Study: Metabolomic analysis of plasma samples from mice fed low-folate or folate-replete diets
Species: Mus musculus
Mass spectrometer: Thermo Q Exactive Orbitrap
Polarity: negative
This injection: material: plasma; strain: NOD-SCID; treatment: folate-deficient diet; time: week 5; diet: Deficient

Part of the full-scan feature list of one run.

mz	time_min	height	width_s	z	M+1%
872.606	1.72	8.3e5	36	1	41
766.545	1.72	6.1e5	23	1	60
507.273	1.72	4.4e5	16	1	30
253.218	1.73	3.1e7	14	1	18
344.154	1.73	1.6e6	10	1	18
241.218	1.73	1.3e6	13	1	19
297.244	1.73	1.1e6	14	1	27
251.202	1.73	7.6e5	14	1	16
278.249	1.73	6.8e5	20	-	-
299.260	1.73	6.3e5	15	1	29
742.543	1.73	4.8e5	25	1	56
763.567	1.73	4.8e5	35	1	51
330.253	1.73	4.2e5	17	-	-
227.202	1.75	1.1e7	11	1	15
255.247	1.75	6.6e5	11	-	-
295.229	1.75	5.9e5	13	-	-
279.250	1.75	5.2e5	15	-	-
756.560	1.75	4.5e5	22	-	-
367.286	1.75	3.5e5	13	-	-
249.186	1.75	3.5e5	11	-	-
280.265	1.77	2.5e6	22	1	28
225.186	1.77	2.0e6	10	1	14
237.150	1.77	1.5e6	10	1	19
237.186	1.77	1.4e6	10	1	18
223.171	1.77	1.0e6	11	1	12
291.070	1.77	6.6e5	9	-	-
269.212	1.77	5.7e5	10	1	18
235.171	1.79	5.5e5	11	-	-
239.060	1.79	4.0e5	11	-	-
199.171	1.81	2.3e6	9	1	14
628.329	1.81	2.2e6	23	-	-
524.279	1.81	1.4e6	22	1	27
271.228	1.81	1.0e6	14	1	21
241.182	1.81	5.6e5	13	1	15
239.166	1.81	5.3e5	10	-	-
446.259	1.81	3.7e5	16	1	28
500.279	1.83	1.8e6	18	-	-
480.310	1.83	1.5e6	22	-	-
185.155	1.83	9.8e5	10	1	15
193.091	1.83	9.0e5	7	-	-
195.139	1.83	4.4e5	9	-	-
197.155	1.83	4.1e5	9	-	-
469.366	1.83	3.3e5	14	1	28
385.224	1.85	6.4e5	12	1	22
226.182	1.85	4.2e5	23	-	-
461.268	1.85	4.1e5	24	-	-
213.150	1.85	3.8e5	9	-	-
604.327	1.87	3.7e6	23	1	34
437.268	1.87	2.1e6	27	1	30
221.086	1.87	7.6e5	7	-	-
463.284	1.87	7.2e5	27	-	-
457.237	1.87	6.6e5	22	1	20
481.237	1.87	4.2e5	22	-	-
253.145	1.87	3.6e5	13	-	-
180.019	1.87	3.4e5	21	-	-
243.197	1.87	3.4e5	10	-	-
584.359	1.89	1.0e7	27	1	31
433.237	1.89	3.9e6	22	1	26
435.253	1.89	3.1e6	23	-	-
606.343	1.89	1.4e6	22	1	33
518.326	1.89	7.3e5	21	1	31
478.295	1.89	5.8e5	20	1	31
522.357	1.89	4.9e5	24	1	29
193.124	1.89	4.2e5	8	-	-
501.282	1.89	4.1e5	22	-	-
570.343	1.89	3.4e5	18	1	43
556.328	1.91	2.8e7	22	1	27
580.328	1.91	1.7e7	22	1	31
582.344	1.91	6.4e6	24	1	32
171.139	1.91	5.9e6	12	1	10
476.279	1.91	2.0e6	20	1	25
459.252	1.91	1.0e6	23	-	-
629.332	1.91	7.7e5	23	-	-
460.259	1.91	6.6e5	21	-	-
185.119	1.91	3.5e5	10	-	-
157.124	1.93	1.3e7	8	1	10
409.237	1.93	7.0e6	22	1	22
452.279	1.93	1.8e6	20	1	22
165.041	1.93	1.3e6	8	-	-
169.124	1.93	1.1e6	9	-	-
554.312	1.93	6.7e5	20	-	-
464.278	1.93	5.8e5	21	1	27
226.145	1.93	5.2e5	9	-	-
498.290	1.93	5.2e5	12	1	36
152.996	1.93	4.1e5	23	-	-
436.256	1.95	7.4e5	21	-	-
270.208	1.95	6.6e5	9	-	-
481.314	1.95	3.8e5	22	-	-
167.108	1.97	5.6e5	8	-	-
165.092	1.98	1.7e6	8	1	10
494.326	1.98	1.3e6	22	1	28
222.114	1.98	5.5e5	7	-	-
221.082	1.98	4.5e5	6	-	-
143.108	2.02	8.4e6	7	1	9
155.108	2.02	4.4e5	10	-	-
200.130	2.06	1.1e6	7	1	13
242.177	2.08	2.0e7	7	1	15
198.114	2.08	1.5e6	7	1	11
343.214	2.08	4.2e5	8	1	22
291.125	2.10	5.1e5	12	-	-
